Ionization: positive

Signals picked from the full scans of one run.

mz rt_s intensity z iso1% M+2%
566.286 431 4.7e3 - - -
546.481 431 4.0e3 - - -
301.610 431 3.9e3 - - -
526.549 432 3.4e4 - - -
582.233 432 1.3e4 1 30 41
421.271 432 1.1e4 1 22 -
354.296 432 1.1e4 - - -
477.225 432 9.8e3 - - -
574.376 432 5.1e3 - - -
752.517 432 3.7e3 - - -
341.178 432 2.2e4 1 20 -
804.548 432 1.5e4 1 37 -
753.583 432 9.2e3 - - -
867.543 432 6.9e3 1 46 -
778.533 432 5.6e3 1 45 -
283.651 432 5.6e3 - - -
835.666 432 4.4e3 - - -
893.557 432 4.1e3 - - -
706.522 432 3.6e3 - - -
796.545 432 3.6e3 - - -
807.580 432 3.4e3 - - -
359.150 432 7.4e3 1 21 -
325.200 432 3.8e3 - - -
285.221 433 9.7e3 1 23 -
512.307 433 4.8e3 - - -
516.304 433 4.7e3 2 63 -
505.785 433 3.5e3 - - -
484.250 433 1.5e4 - - -
504.778 433 3.8e3 - - -
463.250 433 2.6e4 1 20 -
735.416 433 2.5e4 1 40 22
254.151 433 1.5e4 - - -
502.261 433 9.1e3 - - -
813.683 433 7.0e3 1 49 -
738.441 433 4.2e3 1 47 -
514.267 433 3.6e3 2 54 -
522.249 433 3.1e4 - - -
506.295 433 2.7e4 - - -
788.613 433 2.1e4 - - -
478.321 433 2.1e4 2 35 -
524.255 433 1.9e4 1 24 -
468.846 433 1.1e4 - - -
991.617 433 1.1e4 - - -
244.654 433 8.5e3 - - -
265.670 433 5.4e3 - - -
274.171 433 5.1e3 - - -
910.558 433 4.6e3 1 47 -
717.960 433 4.0e3 2 83 -
513.264 433 3.6e3 - - -
561.251 433 3.4e3 - - -
469.116 434 3.2e4 - - -
447.283 434 2.4e4 - - -
477.315 434 2.1e4 2 42 -
716.593 434 1.7e4 1 47 38
470.746 434 1.4e4 - - -
468.961 434 1.4e4 - - -
423.286 434 1.4e4 1 20 -
468.106 434 1.1e4 - - -
762.587 434 1.0e4 - - -
975.611 434 9.1e3 1 40 66
926.553 434 7.8e3 1 47 73
266.170 434 7.5e3 2 42 -
734.567 434 6.0e3 1 35 -
757.553 434 4.7e3 - - -
706.595 434 4.0e3 - - -
951.620 434 3.8e3 2 92 -
273.156 434 3.6e3 - - -
953.623 434 1.4e4 1 51 77
471.832 434 1.3e4 - - -
261.643 434 1.0e4 - - -
987.568 434 1.0e4 1 46 106
744.582 434 7.2e3 1 43 -
737.940 434 5.4e3 1 67 -
427.259 434 5.0e3 - - -
736.934 434 4.5e3 - - -
388.392 434 4.0e3 - - -
407.295 434 4.0e3 - - -
265.166 434 1.3e4 - - -
274.168 434 5.8e3 - - -
669.415 434 4.3e3 - - -
563.272 434 4.0e3 - - -
523.249 435 7.0e3 - - -
273.663 435 4.6e3 - - -
507.330 435 8.3e3 2 55 -
733.400 435 4.3e3 1 37 -
552.297 435 4.1e3 - - -
284.147 435 3.5e3 - - -
530.358 436 2.4e4 1 23 -
456.622 436 2.4e4 1 13 -
274.673 436 1.7e4 2 37 -
567.271 436 4.9e3 - - -
445.121 436 4.2e3 1 44 -
473.300 436 8.3e3 1 20 -
573.372 436 5.8e3 1 19 -
282.277 436 3.9e3 - - -
485.113 437 6.4e3 1 39 27
807.580 437 3.5e3 - - -
534.361 437 9.4e3 - - -
753.583 437 8.0e3 - - -
867.538 437 7.4e3 1 44 -
893.555 437 4.2e3 1 44 -
741.529 437 4.4e3 - - -
835.662 437 4.2e3 - - -
798.544 437 4.0e3 - - -
796.546 437 3.7e3 - - -
666.474 437 3.5e3 - - -
824.559 437 3.5e3 - - -
538.386 438 7.5e3 1 25 -
317.180 438 6.2e3 1 20 -
560.370 438 5.8e3 1 28 -
766.570 438 4.3e3 - - -
526.549 438 1.3e4 - - -
509.305 438 1.1e4 - - -
104.107 438 1.1e4 - - -
598.382 438 1.0e4 1 26 -
751.410 439 1.1e4 - - -
265.650 439 1.1e4 - - -
487.247 439 5.4e3 - - -
586.238 439 4.5e3 1 28 -
514.326 439 3.3e4 1 21 -
492.572 439 1.4e4 - - -
530.293 439 4.9e3 1 29 -
320.330 439 4.3e3 - - -
480.343 439 3.5e3 - - -
516.339 440 5.0e3 - - -
650.438 440 3.6e3 - - -
536.407 440 1.3e4 - - -
340.393 440 1.2e4 - - -
337.272 440 9.8e3 - - -
263.237 440 9.8e3 - - -
377.265 440 8.9e3 1 18 -
355.283 440 6.4e3 1 39 -
382.440 440 6.0e3 1 31 -
439.232 440 6.0e3 - - -
326.305 440 5.3e3 - - -
245.227 440 5.0e3 - - -
110.008 440 4.8e3 - - -
672.422 440 4.5e3 1 41 -
558.388 440 4.0e3 - - -
508.432 440 6.9e3 1 27 -
439.236 440 6.1e3 - - -
335.152 440 4.4e3 1 22 -
570.275 441 7.3e3 - - -
214.917 441 3.9e3 - - -
142.979 442 6.7e3 - - -
167.012 442 4.0e3 - - -
552.329 442 1.5e4 1 27 5
399.769 443 5.4e3 - - -
143.959 443 6.4e3 - - -
361.233 443 1.2e4 1 25 -
185.115 443 4.9e3 - - -
744.559 443 4.2e3 - - -
574.309 443 4.1e3 1 32 -
472.360 444 4.0e3 - - -
305.245 444 3.4e3 - - -
412.775 444 3.4e3 - - -
184.985 444 8.5e3 1 9 41
134.117 444 3.7e3 - - -
371.264 444 1.1e4 2 47 -
225.911 444 6.4e3 - - -
735.416 444 2.8e4 1 38 10
496.340 444 2.5e4 1 20 -
518.322 444 5.0e3 - - -
751.394 444 4.1e3 - - -
337.104 444 3.3e3 - - -
428.334 445 5.1e3 1 29 -
166.107 445 3.4e3 - - -
125.085 445 8.7e3 - - -
487.247 445 3.6e3 - - -
265.650 445 7.2e3 2 35 -
530.293 445 3.9e3 1 26 -
514.327 446 3.4e4 1 24 -
492.572 446 9.6e3 - - -
516.345 446 8.2e3 1 19 -
320.331 446 3.5e3 - - -
730.523 446 4.4e3 - - -
730.533 447 4.1e3 - - -
561.367 447 4.3e3 - - -
560.369 447 1.8e4 1 24 -
435.180 447 9.0e3 1 24 -
832.578 448 1.6e4 1 39 -
536.408 448 1.4e4 - - -
717.414 448 1.1e4 1 45 -
766.569 448 9.4e3 1 26 -
558.388 448 8.3e3 1 48 -
245.151 448 6.3e3 - - -
273.183 448 4.9e3 - - -
796.546 448 4.7e3 - - -
723.430 448 4.7e3 - - -
233.152 448 4.4e3 - - -
382.164 448 4.2e3 - - -
131.085 448 3.8e3 - - -
452.170 448 3.7e3 - - -
219.138 448 3.6e3 - - -
145.100 448 3.5e3 - - -
293.225 448 2.5e4 1 22 -
806.563 448 2.5e4 1 34 -
778.535 448 1.6e4 1 38 -
383.166 448 1.1e4 1 20 -
520.374 448 1.0e4 1 20 -
